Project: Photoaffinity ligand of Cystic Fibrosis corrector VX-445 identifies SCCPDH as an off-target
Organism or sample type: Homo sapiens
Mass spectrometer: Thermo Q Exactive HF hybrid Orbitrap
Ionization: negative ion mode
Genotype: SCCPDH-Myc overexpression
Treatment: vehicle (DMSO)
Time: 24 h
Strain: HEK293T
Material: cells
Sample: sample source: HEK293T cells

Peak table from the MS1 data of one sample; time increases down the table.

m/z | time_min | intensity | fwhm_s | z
195.810 | 2.12 | 3.0e4 | 5 | -
303.081 | 2.12 | 5.8e4 | 3 | -
332.096 | 2.12 | 3.4e4 | 4 | -
181.050 | 2.13 | 9.5e4 | 10 | -
106.041 | 2.13 | 1.6e5 | 1 | -
370.995 | 2.13 | 2.8e4 | 6 | -
130.050 | 2.13 | 2.4e4 | 5 | -
188.092 | 2.14 | 1.4e5 | 6 | -
286.091 | 2.14 | 6.3e4 | 5 | -
459.196 | 2.14 | 2.9e4 | 3 | -
307.096 | 2.14 | 2.9e4 | 3 | -
152.116 | 2.14 | 2.7e4 | 5 | -
254.080 | 2.14 | 2.3e4 | 4 | -
322.077 | 2.14 | 3.1e4 | 4 | -
437.214 | 2.15 | 1.3e5 | 3 | 1
88.040 | 2.15 | 4.7e4 | 4 | -
146.082 | 2.15 | 4.2e4 | 4 | -
333.092 | 2.15 | 4.1e4 | 14 | -
445.200 | 2.15 | 3.5e4 | 3 | -
80.965 | 2.15 | 3.9e4 | 9 | -
243.103 | 2.16 | 8.1e4 | 4 | -
135.010 | 2.16 | 7.6e4 | 2 | -
332.114 | 2.16 | 6.5e4 | 4 | -
160.935 | 2.16 | 4.8e4 | 8 | -
288.107 | 2.16 | 9.3e4 | 4 | 1
226.089 | 2.16 | 2.4e4 | 5 | -
103.040 | 2.16 | 1.1e5 | 11 | -
331.117 | 2.16 | 4.9e4 | 4 | -
334.110 | 2.17 | 2.5e4 | 4 | -
89.005 | 2.17 | 7.9e4 | 3 | -
287.110 | 2.18 | 4.2e4 | 4 | -
104.021 | 2.19 | 2.2e5 | 2 | -
135.010 | 2.19 | 1.0e5 | 2 | -
129.036 | 2.19 | 4.0e4 | 9 | -
87.009 | 2.19 | 4.5e4 | 5 | -
216.054 | 2.20 | 4.5e4 | 9 | -
130.016 | 2.20 | 1.5e5 | 3 | 1
217.050 | 2.20 | 6.0e4 | 8 | -
106.040 | 2.21 | 1.5e5 | 1 | -
300.904 | 2.22 | 3.3e4 | 7 | -
176.038 | 2.22 | 2.1e5 | 8 | -
133.009 | 2.22 | 4.1e4 | 16 | -
260.045 | 2.22 | 2.5e4 | 9 | -
135.010 | 2.23 | 1.2e5 | 2 | -
247.028 | 2.23 | 1.0e5 | 10 | -
106.040 | 2.23 | 1.4e5 | 1 | -
262.038 | 2.23 | 1.0e5 | 9 | -
202.019 | 2.23 | 1.7e5 | 10 | -
157.015 | 2.23 | 9.3e4 | 12 | -
134.013 | 2.23 | 2.9e4 | 12 | -
132.015 | 2.24 | 1.1e5 | 13 | -
129.020 | 2.24 | 4.4e4 | 10 | -
307.041 | 2.24 | 2.3e4 | 8 | -
218.031 | 2.24 | 1.4e5 | 9 | -
306.045 | 2.24 | 3.8e4 | 8 | -
130.016 | 2.25 | 1.7e5 | 10 | -
217.034 | 2.25 | 6.5e4 | 9 | -
247.023 | 2.25 | 6.3e4 | 8 | -
98.061 | 2.25 | 3.7e4 | 7 | -
305.049 | 2.25 | 3.4e4 | 8 | -
88.009 | 2.25 | 2.6e4 | 14 | -
203.021 | 2.25 | 2.6e5 | 12 | 1
203.015 | 2.25 | 1.7e5 | 6 | -
221.026 | 2.25 | 6.8e4 | 9 | -
220.029 | 2.25 | 6.7e4 | 10 | -
246.026 | 2.25 | 6.6e4 | 9 | -
201.022 | 2.25 | 6.5e4 | 9 | -
175.020 | 2.25 | 5.4e4 | 10 | -
133.011 | 2.26 | 2.4e5 | 13 | -
131.013 | 2.26 | 2.3e5 | 12 | -
233.009 | 2.26 | 1.7e5 | 8 | -
177.018 | 2.26 | 7.6e4 | 11 | -
261.042 | 2.26 | 6.4e4 | 8 | -
174.024 | 2.26 | 5.2e4 | 10 | -
220.026 | 2.26 | 4.5e4 | 13 | -
150.026 | 2.26 | 3.9e4 | 11 | -
116.999 | 2.26 | 3.6e4 | 13 | -
231.016 | 2.26 | 3.4e4 | 7 | -
277.016 | 2.26 | 3.3e4 | 8 | -
276.019 | 2.26 | 3.1e4 | 9 | -
540.331 | 2.26 | 2.6e4 | 21 | -
232.012 | 2.26 | 1.4e5 | 8 | -
89.005 | 2.26 | 1.2e5 | 13 | -
151.022 | 2.26 | 8.5e4 | 11 | -
574.394 | 2.26 | 5.8e4 | 20 | -
176.022 | 2.26 | 5.7e4 | 11 | -
103.024 | 2.26 | 4.2e4 | 11 | -
202.024 | 2.26 | 2.3e4 | 5 | -
219.027 | 2.26 | 1.1e5 | 8 | -
263.034 | 2.27 | 7.2e4 | 8 | -
87.009 | 2.27 | 5.0e4 | 8 | -
245.030 | 2.27 | 3.5e4 | 9 | -
157.050 | 2.27 | 2.4e4 | 7 | -
526.166 | 2.27 | 1.8e5 | 8 | 1
573.391 | 2.27 | 1.8e5 | 22 | -
221.023 | 2.27 | 3.7e4 | 11 | -
164.983 | 2.27 | 2.7e4 | 14 | -
136.862 | 2.27 | 2.4e4 | 3 | -
274.021 | 2.28 | 2.4e4 | 7 | -
203.015 | 2.28 | 1.4e5 | 4 | -
135.010 | 2.28 | 1.1e5 | 3 | -
161.006 | 2.28 | 2.5e4 | 11 | -
106.040 | 2.29 | 1.2e5 | 1 | -
116.035 | 2.29 | 6.1e4 | 5 | -
203.054 | 2.29 | 3.0e4 | 12 | -
179.015 | 2.30 | 4.5e4 | 2 | -
220.065 | 2.30 | 2.8e4 | 7 | -
230.033 | 2.31 | 1.0e5 | 7 | -
166.050 | 2.31 | 7.8e4 | 18 | -
73.029 | 2.31 | 4.0e4 | 8 | -
136.862 | 2.31 | 2.7e4 | 2 | -
275.037 | 2.31 | 2.5e4 | 7 | -
231.029 | 2.32 | 1.2e5 | 7 | -
117.019 | 2.32 | 9.3e4 | 11 | -
124.121 | 2.32 | 5.6e4 | 5 | -
229.037 | 2.32 | 2.8e4 | 7 | -
219.029 | 2.32 | 5.4e4 | 1 | -
274.040 | 2.32 | 2.8e4 | 6 | -
207.009 | 2.32 | 2.8e4 | 13 | -
135.010 | 2.33 | 1.1e5 | 2 | -
167.127 | 2.33 | 2.5e4 | 4 | -
87.009 | 2.33 | 4.3e4 | 1 | -
179.014 | 2.34 | 6.0e4 | 7 | -
160.841 | 2.34 | 3.7e4 | 18 | -
129.020 | 2.34 | 3.3e4 | 3 | -
106.041 | 2.35 | 1.9e5 | 1 | -
178.018 | 2.37 | 4.2e4 | 16 | -
136.862 | 2.37 | 2.3e4 | 4 | -
106.040 | 2.38 | 2.2e5 | 1 | -
132.012 | 2.38 | 3.0e4 | 15 | -
83.025 | 2.38 | 2.7e4 | 1 | -
109.040 | 2.38 | 2.3e4 | 9 | -
485.338 | 2.38 | 3.5e4 | 16 | 1
162.838 | 2.38 | 3.2e4 | 18 | -
171.046 | 2.39 | 3.1e4 | 4 | -
259.061 | 2.39 | 2.4e4 | 5 | -
173.045 | 2.41 | 6.7e4 | 8 | -
246.045 | 2.41 | 4.8e4 | 1 | -
159.027 | 2.41 | 1.5e5 | 1 | -
201.042 | 2.41 | 1.0e5 | 2 | -
158.031 | 2.41 | 7.8e4 | 1 | -
204.034 | 2.41 | 4.7e4 | 1 | -
247.042 | 2.41 | 4.4e4 | 2 | -
171.946 | 2.41 | 3.6e4 | 2 | -
236.008 | 2.41 | 3.3e4 | 2 | -
133.031 | 2.42 | 1.1e5 | 2 | -
275.056 | 2.42 | 8.3e4 | 2 | -
237.005 | 2.42 | 7.1e4 | 2 | -
177.038 | 2.42 | 6.1e4 | 1 | -
179.033 | 2.42 | 4.2e4 | 2 | -
259.044 | 2.42 | 3.7e4 | 1 | -
176.041 | 2.42 | 3.0e4 | 1 | -
243.068 | 2.42 | 2.4e4 | 1 | -
132.034 | 2.42 | 2.4e4 | 2 | -
161.025 | 2.42 | 2.4e4 | 6 | -
201.037 | 2.42 | 1.9e5 | 1 | -
274.060 | 2.42 | 5.3e4 | 2 | -
233.044 | 2.43 | 1.4e5 | 4 | -
106.040 | 2.43 | 3.9e4 | 1 | -
231.049 | 2.43 | 3.8e4 | 2 | -
232.048 | 2.43 | 7.5e4 | 7 | -
321.018 | 2.43 | 2.6e4 | 5 | -
144.959 | 2.44 | 3.1e4 | 2 | -
244.968 | 2.44 | 3.1e4 | 2 | -
174.059 | 2.44 | 2.9e4 | 3 | -
519.026 | 2.44 | 3.2e4 | 2 | -
160.029 | 2.45 | 1.1e5 | 7 | -
99.926 | 2.45 | 5.2e4 | 3 | -
761.519 | 2.45 | 7.0e4 | 3 | -
487.020 | 2.45 | 4.2e4 | 1 | -
145.050 | 2.46 | 9.2e4 | 8 | -
94.995 | 2.46 | 5.6e4 | 9 | -
447.184 | 2.47 | 1.6e5 | 2 | -
232.975 | 2.47 | 2.5e5 | 7 | -
325.008 | 2.47 | 5.6e4 | 3 | -
89.232 | 2.48 | 1.5e5 | 4 | -
448.180 | 2.48 | 1.8e5 | 5 | -
134.030 | 2.48 | 7.9e4 | 4 | -
88.817 | 2.49 | 1.6e5 | 4 | -
192.998 | 2.49 | 8.3e4 | 12 | -
231.967 | 2.49 | 2.3e5 | 5 | -
234.976 | 2.49 | 1.2e5 | 9 | -
202.041 | 2.49 | 5.8e4 | 6 | -
885.552 | 2.50 | 1.4e5 | 8 | -
189.048 | 2.50 | 7.9e4 | 4 | -
226.995 | 2.50 | 7.1e4 | 22 | -
760.515 | 2.50 | 1.2e5 | 9 | -
229.952 | 2.51 | 8.3e4 | 7 | -
276.991 | 2.51 | 5.5e4 | 2 | -
155.951 | 2.51 | 7.7e4 | 15 | -
176.997 | 2.51 | 6.6e4 | 5 | -
323.007 | 2.51 | 1.1e5 | 6 | -
103.003 | 2.51 | 8.8e4 | 4 | -
788.547 | 2.52 | 1.1e5 | 6 | -
174.059 | 2.52 | 7.5e4 | 4 | -
391.001 | 2.53 | 8.3e4 | 1 | -
761.518 | 2.53 | 5.9e4 | 4 | -
130.992 | 2.54 | 7.0e4 | 27 | -
437.023 | 2.54 | 5.7e4 | 3 | -
789.549 | 2.54 | 5.1e4 | 4 | -
187.046 | 2.54 | 8.8e4 | 2 | -
259.001 | 2.54 | 8.1e4 | 12 | -
323.013 | 2.54 | 7.1e4 | 3 | -
145.050 | 2.54 | 7.1e4 | 5 | -
162.998 | 2.54 | 6.5e4 | 5 | -
301.011 | 2.54 | 4.1e4 | 2 | -
291.007 | 2.55 | 9.2e4 | 10 | -
423.007 | 2.55 | 5.6e4 | 6 | -
218.988 | 2.55 | 5.1e4 | 3 | -
221.012 | 2.55 | 1.3e5 | 12 | -
135.026 | 2.56 | 1.8e5 | 14 | -
288.986 | 2.56 | 4.9e4 | 6 | -
180.989 | 2.56 | 5.2e4 | 3 | -
325.008 | 2.56 | 4.8e4 | 6 | -
188.949 | 2.57 | 7.3e4 | 10 | -
174.059 | 2.57 | 5.7e4 | 3 | -
192.989 | 2.57 | 5.4e4 | 6 | -
285.000 | 2.57 | 3.8e4 | 2 | -
117.018 | 2.57 | 3.8e4 | 8 | -
368.999 | 2.58 | 6.0e4 | 17 | -
469.029 | 2.58 | 4.3e4 | 11 | -
276.991 | 2.58 | 4.2e4 | 7 | -
236.971 | 2.58 | 2.8e4 | 2 | -
72.993 | 2.58 | 2.6e4 | 4 | -
373.010 | 2.58 | 7.7e4 | 5 | -
202.041 | 2.58 | 4.7e4 | 8 | -
266.084 | 2.58 | 3.9e4 | 4 | -
232.048 | 2.58 | 3.7e4 | 4 | -
166.050 | 2.58 | 3.3e4 | 3 | -
238.995 | 2.58 | 2.9e4 | 20 | -
355.020 | 2.58 | 6.8e4 | 29 | -
888.570 | 2.58 | 6.8e4 | 3 | -
252.088 | 2.58 | 6.4e4 | 6 | -
356.999 | 2.58 | 4.6e4 | 3 | -
349.013 | 2.58 | 3.3e4 | 11 | -
189.048 | 2.58 | 3.3e4 | 2 | -
150.055 | 2.59 | 6.5e4 | 11 | -
487.020 | 2.59 | 5.2e4 | 10 | -
144.959 | 2.59 | 4.9e4 | 5 | -
483.008 | 2.59 | 4.0e4 | 9 | -
449.006 | 2.59 | 3.8e4 | 10 | -
431.015 | 2.59 | 3.3e4 | 6 | -
406.996 | 2.59 | 2.4e4 | 2 | -
168.066 | 2.60 | 2.4e5 | 12 | -
505.011 | 2.60 | 4.0e4 | 8 | -
886.555 | 2.60 | 6.2e4 | 7 | -
187.036 | 2.60 | 5.2e4 | 2 | -
389.005 | 2.60 | 4.4e4 | 6 | -
204.791 | 2.60 | 4.0e4 | 5 | -
353.004 | 2.60 | 4.0e4 | 3 | -
175.061 | 2.60 | 3.8e4 | 4 | -
180.813 | 2.60 | 3.0e4 | 2 | -
485.024 | 2.60 | 2.7e4 | 3 | -
467.014 | 2.60 | 2.5e4 | 2 | -
80.917 | 2.61 | 1.5e5 | 11 | -
384.994 | 2.61 | 2.6e4 | 6 | -
430.996 | 2.61 | 2.4e4 | 3 | -
244.968 | 2.61 | 4.3e4 | 15 | -
331.002 | 2.61 | 2.9e4 | 4 | -
493.013 | 2.61 | 2.9e4 | 4 | -
417.001 | 2.61 | 2.6e4 | 5 | -
78.919 | 2.62 | 1.2e5 | 12 | -
196.072 | 2.62 | 4.6e4 | 8 | -
367.003 | 2.62 | 3.7e4 | 7 | -
220.984 | 2.62 | 3.3e4 | 2 | -
281.005 | 2.62 | 2.6e4 | 7 | -
321.018 | 2.62 | 2.6e4 | 2 | -
479.033 | 2.62 | 2.8e4 | 2 | -
465.018 | 2.62 | 4.3e4 | 28 | -
519.026 | 2.62 | 4.2e4 | 3 | -
250.995 | 2.62 | 4.0e4 | 30 | -
250.739 | 2.62 | 3.5e4 | 3 | -
351.009 | 2.63 | 5.3e4 | 32 | -
481.013 | 2.63 | 5.0e4 | 7 | -
371.015 | 2.63 | 4.4e4 | 4 | -
418.996 | 2.63 | 3.8e4 | 3 | -
335.014 | 2.63 | 3.6e4 | 9 | -
408.992 | 2.63 | 3.1e4 | 2 | -
174.998 | 2.63 | 2.8e4 | 13 | -
169.008 | 2.63 | 2.7e4 | 6 | -
553.013 | 2.63 | 2.7e4 | 3 | -
230.988 | 2.63 | 2.6e4 | 4 | -
298.996 | 2.63 | 2.3e4 | 8 | -
228.990 | 2.63 | 2.3e4 | 20 | -
887.567 | 2.63 | 9.2e4 | 8 | -
547.022 | 2.63 | 3.5e4 | 9 | -
529.031 | 2.63 | 3.3e4 | 13 | -
236.999 | 2.63 | 3.3e4 | 8 | -
255.026 | 2.63 | 3.2e4 | 6 | -
169.069 | 2.63 | 3.0e4 | 3 | -
535.022 | 2.63 | 2.9e4 | 2 | -
545.026 | 2.63 | 2.9e4 | 7 | -
443.015 | 2.63 | 2.5e4 | 2 | -
381.019 | 2.64 | 4.4e4 | 6 | -
561.037 | 2.64 | 2.6e4 | 11 | -
266.990 | 2.64 | 2.3e4 | 3 | -
189.040 | 2.64 | 4.2e4 | 3 | -
336.993 | 2.64 | 4.1e4 | 10 | -
440.999 | 2.64 | 3.3e4 | 6 | -
240.990 | 2.64 | 3.1e4 | 7 | -
332.998 | 2.64 | 2.9e4 | 3 | -
445.011 | 2.64 | 2.4e4 | 1 | -
161.026 | 2.65 | 1.0e5 | 5 | -
447.027 | 2.65 | 3.4e4 | 6 | -
257.005 | 2.65 | 2.9e4 | 6 | -
397.030 | 2.65 | 2.4e4 | 2 | -
565.012 | 2.65 | 3.2e4 | 8 | -
253.010 | 2.65 | 2.4e4 | 3 | -
174.012 | 2.66 | 9.8e4 | 5 | 1
186.998 | 2.66 | 4.1e4 | 12 | -
307.002 | 2.66 | 3.8e4 | 7 | -
411.009 | 2.66 | 3.3e4 | 9 | -
413.005 | 2.66 | 2.7e4 | 5 | -
244.985 | 2.66 | 2.7e4 | 6 | -
537.017 | 2.66 | 2.6e4 | 21 | -
613.013 | 2.66 | 2.5e4 | 2 | -
222.764 | 2.66 | 1.1e5 | 10 | -
111.008 | 2.66 | 1.0e5 | 4 | -
499.021 | 2.66 | 2.7e4 | 7 | -
262.995 | 2.66 | 2.7e4 | 7 | -
256.985 | 2.66 | 2.5e4 | 6 | -
383.015 | 2.67 | 4.4e4 | 31 | -
339.008 | 2.67 | 4.3e4 | 94 | -
106.040 | 2.67 | 3.2e4 | 2 | -
226.761 | 2.67 | 2.7e4 | 8 | -
479.016 | 2.67 | 2.5e4 | 12 | -
509.025 | 2.67 | 2.5e4 | 5 | -
583.039 | 2.67 | 2.5e4 | 11 | -
220.766 | 2.67 | 6.2e4 | 10 | -
405.017 | 2.67 | 5.7e4 | 3 | -
188.997 | 2.67 | 4.9e4 | 3 | -
463.022 | 2.67 | 3.6e4 | 7 | -
385.011 | 2.67 | 3.0e4 | 3 | -
161.045 | 2.68 | 2.5e5 | 6 | 1
85.029 | 2.68 | 1.4e5 | 6 | -
319.002 | 2.68 | 4.5e4 | 34 | -
455.014 | 2.68 | 3.9e4 | 19 | -
303.007 | 2.68 | 3.7e4 | 7 | -
385.030 | 2.68 | 2.7e4 | 3 | -
295.001 | 2.68 | 2.7e4 | 7 | -
313.012 | 2.68 | 2.4e4 | 16 | -
417.017 | 2.68 | 2.7e4 | 7 | -
577.012 | 2.68 | 2.5e4 | 3 | -
557.025 | 2.68 | 2.3e4 | 8 | -
515.015 | 2.69 | 3.6e4 | 15 | -
451.039 | 2.69 | 3.4e4 | 5 | -
367.020 | 2.69 | 2.8e4 | 4 | -
559.022 | 2.69 | 2.5e4 | 6 | -
445.012 | 2.69 | 2.4e4 | 5 | -
224.763 | 2.69 | 9.2e4 | 10 | -
485.024 | 2.69 | 3.2e4 | 4 | -
449.023 | 2.69 | 2.6e4 | 3 | -
477.018 | 2.69 | 2.5e4 | 7 | -
272.997 | 2.69 | 2.5e4 | 8 | -
223.008 | 2.69 | 2.5e4 | 13 | -
517.011 | 2.69 | 2.4e4 | 2 | -
212.997 | 2.69 | 2.4e4 | 2 | -
241.758 | 2.69 | 2.3e4 | 4 | -
419.033 | 2.69 | 3.3e4 | 6 | -
132.990 | 2.69 | 3.0e4 | 1 | -
469.012 | 2.69 | 2.5e4 | 5 | -
471.009 | 2.69 | 2.4e4 | 14 | -
889.582 | 2.70 | 3.3e4 | 11 | 1
305.003 | 2.70 | 2.8e4 | 18 | -
499.003 | 2.70 | 2.5e4 | 17 | -
597.019 | 2.70 | 3.3e4 | 7 | -
441.020 | 2.70 | 2.9e4 | 3 | -
370.995 | 2.70 | 2.6e4 | 7 | -
239.003 | 2.70 | 2.5e4 | 4 | -
353.024 | 2.70 | 2.3e4 | 7 | -
445.032 | 2.71 | 3.2e4 | 13 | -
501.036 | 2.71 | 2.8e4 | 9 | -
348.993 | 2.71 | 2.6e4 | 9 | -
833.521 | 2.71 | 4.5e4 | 11 | -
475.022 | 2.71 | 3.1e4 | 4 | -
435.007 | 2.71 | 2.7e4 | 8 | -
208.786 | 2.71 | 2.7e4 | 7 | -
429.018 | 2.71 | 2.3e4 | 7 | -
363.008 | 2.71 | 2.3e4 | 8 | -
187.036 | 2.72 | 3.3e4 | 1 | -
452.999 | 2.72 | 2.3e4 | 8 | -
224.995 | 2.72 | 2.3e4 | 17 | -
178.815 | 2.72 | 7.1e4 | 12 | -
565.049 | 2.72 | 2.5e4 | 9 | -
495.009 | 2.72 | 2.4e4 | 11 | -
187.048 | 2.72 | 7.7e4 | 2 | -
154.992 | 2.72 | 3.3e4 | 18 | -
861.552 | 2.73 | 1.3e5 | 11 | 1
268.985 | 2.73 | 3.4e4 | 6 | -
285.000 | 2.73 | 3.3e4 | 7 | -
467.034 | 2.73 | 2.4e4 | 4 | -
467.014 | 2.73 | 2.3e4 | 18 | -
836.540 | 2.74 | 7.1e4 | 11 | -
320.998 | 2.74 | 3.0e4 | 29 | -
511.040 | 2.74 | 2.6e4 | 6 | -
479.034 | 2.74 | 2.5e4 | 6 | -
217.012 | 2.74 | 2.4e4 | 4 | -
453.018 | 2.75 | 2.6e4 | 5 | -
497.007 | 2.75 | 2.4e4 | 8 | -
206.789 | 2.75 | 4.0e4 | 6 | -
